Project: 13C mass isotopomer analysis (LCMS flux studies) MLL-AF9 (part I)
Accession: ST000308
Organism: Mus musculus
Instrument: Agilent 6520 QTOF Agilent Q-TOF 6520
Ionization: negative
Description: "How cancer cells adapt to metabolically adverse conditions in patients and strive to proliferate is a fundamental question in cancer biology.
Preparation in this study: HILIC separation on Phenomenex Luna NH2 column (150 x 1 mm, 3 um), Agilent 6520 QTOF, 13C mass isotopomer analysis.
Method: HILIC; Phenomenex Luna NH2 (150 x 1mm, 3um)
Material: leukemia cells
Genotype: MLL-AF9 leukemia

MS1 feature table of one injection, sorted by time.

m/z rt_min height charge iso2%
942.497 4.94 1.2e3 - -
752.538 4.96 3.0e3 - -
289.061 4.96 2.1e3 - -
281.246 4.96 1.5e3 - -
223.026 4.96 1.3e3 - -
825.560 4.97 1.8e3 - -
802.550 4.97 1.5e3 - -
128.035 4.97 1.3e3 - -
502.417 4.97 1.2e3 - -
321.080 4.99 2.9e3 - -
724.503 4.99 1.4e3 - -
865.461 4.99 1.4e3 - -
598.306 5.01 4.1e3 - -
284.266 5.01 1.5e3 - -
386.824 5.01 1.3e3 - -
867.543 5.02 4.0e3 - -
657.274 5.02 1.9e3 - -
810.513 5.02 1.6e3 - -
503.097 5.02 1.4e3 - -
323.075 5.04 1.3e3 - -
917.484 5.04 1.3e3 - -
585.335 5.06 2.3e3 - -
131.071 5.06 1.4e3 - -
868.546 5.07 2.3e3 - -
595.287 5.09 3.4e3 1 -
824.563 5.09 2.8e3 - -
836.530 5.09 2.2e3 - -
891.480 5.09 1.9e3 - -
777.543 5.09 1.6e3 - -
573.290 5.09 1.2e3 - -
822.575 5.11 4.6e3 - -
686.476 5.11 2.6e3 - -
586.342 5.11 1.4e3 - -
570.469 5.12 3.3e3 - -
781.491 5.12 3.0e3 - -
229.084 5.12 1.8e3 - -
826.560 5.12 1.7e3 - -
515.149 5.14 2.5e3 - -
798.530 5.14 2.0e3 - -
445.130 5.14 1.9e3 - -
345.097 5.14 1.6e3 - -
477.370 5.16 5.2e3 1 41
583.324 5.16 2.1e3 1 -
861.541 5.17 2.8e3 - -
204.983 5.17 2.5e3 - -
445.130 5.17 2.0e3 - -
782.497 5.17 1.7e3 - -
127.013 5.17 1.5e3 - -
266.054 5.19 2.8e3 - -
866.557 5.19 2.1e3 - -
572.466 5.19 1.7e3 - -
796.530 5.19 1.4e3 - -
282.083 5.19 1.4e3 - -
286.039 5.19 1.4e3 - -
850.606 5.19 1.2e3 - -
966.624 5.19 1.2e3 - -
841.548 5.21 3.3e3 - -
569.272 5.21 2.7e3 - -
778.526 5.21 2.6e3 - -
88.040 5.21 1.7e3 - -
182.976 5.21 1.6e3 - -
695.174 5.21 1.4e3 - -
98.007 5.22 3.4e3 - -
795.505 5.22 3.2e3 - -
846.628 5.22 3.0e3 - -
170.075 5.22 2.3e3 - -
751.535 5.22 2.1e3 - -
180.059 5.22 1.6e3 - -
702.546 5.22 1.6e3 - -
193.058 5.22 1.5e3 - -
457.169 5.24 2.4e3 - -
226.966 5.24 1.5e3 - -
239.076 5.26 3.6e3 - -
660.586 5.26 1.8e3 - -
728.551 5.26 1.5e3 - -
716.440 5.26 1.5e3 - -
517.147 5.26 1.3e3 1 -
864.575 5.27 3.3e3 - -
214.064 5.27 3.0e3 - -
227.139 5.27 1.8e3 - -
848.614 5.27 1.3e3 - -
321.081 5.29 2.4e3 - -
547.467 5.29 2.2e3 - -
866.565 5.31 2.1e3 - -
217.030 5.32 3.8e3 - -
548.464 5.32 2.4e3 - -
802.557 5.32 2.3e3 - -
865.575 5.32 1.9e3 - -
579.079 5.32 1.2e3 - -
870.558 5.34 3.5e3 - -
546.463 5.36 5.3e3 - -
819.535 5.36 1.9e3 - -
369.235 5.37 1.7e3 - -
829.287 5.37 1.6e3 - -
801.559 5.41 2.1e3 - -
794.556 5.41 1.9e3 - -
395.093 5.41 1.6e3 - -
557.308 5.42 2.2e3 - -
800.538 5.44 1.7e3 - -
797.521 5.46 3.6e3 - -
